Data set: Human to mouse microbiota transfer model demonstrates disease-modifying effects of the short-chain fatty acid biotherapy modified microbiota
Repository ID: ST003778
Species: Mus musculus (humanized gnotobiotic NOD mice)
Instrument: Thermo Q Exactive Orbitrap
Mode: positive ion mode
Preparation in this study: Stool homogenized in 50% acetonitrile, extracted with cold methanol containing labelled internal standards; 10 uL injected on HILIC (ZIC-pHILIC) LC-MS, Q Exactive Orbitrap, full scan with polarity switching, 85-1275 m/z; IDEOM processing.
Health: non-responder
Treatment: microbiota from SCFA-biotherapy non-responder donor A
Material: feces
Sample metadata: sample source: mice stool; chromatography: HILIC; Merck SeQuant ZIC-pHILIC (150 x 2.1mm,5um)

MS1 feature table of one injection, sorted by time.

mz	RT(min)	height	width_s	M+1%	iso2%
278.1503	14.30	2.5e6	20	-	-
240.1084	14.30	1.7e6	31	-	-
387.1868	14.30	1.5e6	13	-	-
423.2250	14.30	1.2e6	25	-	-
296.1974	14.30	1.2e6	38	-	-
430.1841	14.31	1.5e6	53	-	-
379.1832	14.33	3.6e6	18	-	-
311.1607	14.34	2.9e6	21	-	-
255.0980	14.34	1.6e6	20	-	-
386.1931	14.34	1.3e6	21	-	-
273.1085	14.36	5.3e6	27	-	-
253.1106	14.36	3.9e6	21	-	-
302.1704	14.36	2.8e6	16	-	-
263.1242	14.36	2.4e6	23	-	-
338.1454	14.36	2.0e6	19	-	-
359.1579	14.36	1.9e6	21	-	-
88.0394	14.36	1.5e6	14	-	-
473.1998	14.36	1.4e6	12	-	-
352.1872	14.37	2.6e6	18	-	-
227.0750	14.37	1.4e6	14	-	-
172.0609	14.39	2.5e6	19	-	-
348.1464	14.39	2.3e6	22	-	-
419.2137	14.39	2.0e6	15	-	-
242.0784	14.39	1.2e6	15	-	-
277.1490	14.40	5.6e6	15	-	-
384.2132	14.40	3.7e6	24	23	-
332.1611	14.40	2.8e6	17	-	-
220.0822	14.40	2.6e6	34	-	-
333.1647	14.40	2.3e6	33	-	-
325.1761	14.40	2.2e6	25	-	-
466.2303	14.40	1.5e6	19	-	-
415.1730	14.40	1.4e6	32	-	-
367.1714	14.40	1.3e6	13	-	-
212.0542	14.42	4.0e6	17	-	-
259.0815	14.42	2.4e6	18	-	-
286.1500	14.42	2.1e6	23	-	-
279.1558	14.42	1.9e6	16	-	-
377.1917	14.42	1.3e6	19	-	-
296.1607	14.42	1.3e6	15	-	-
144.0659	14.43	1.2e6	68	-	-
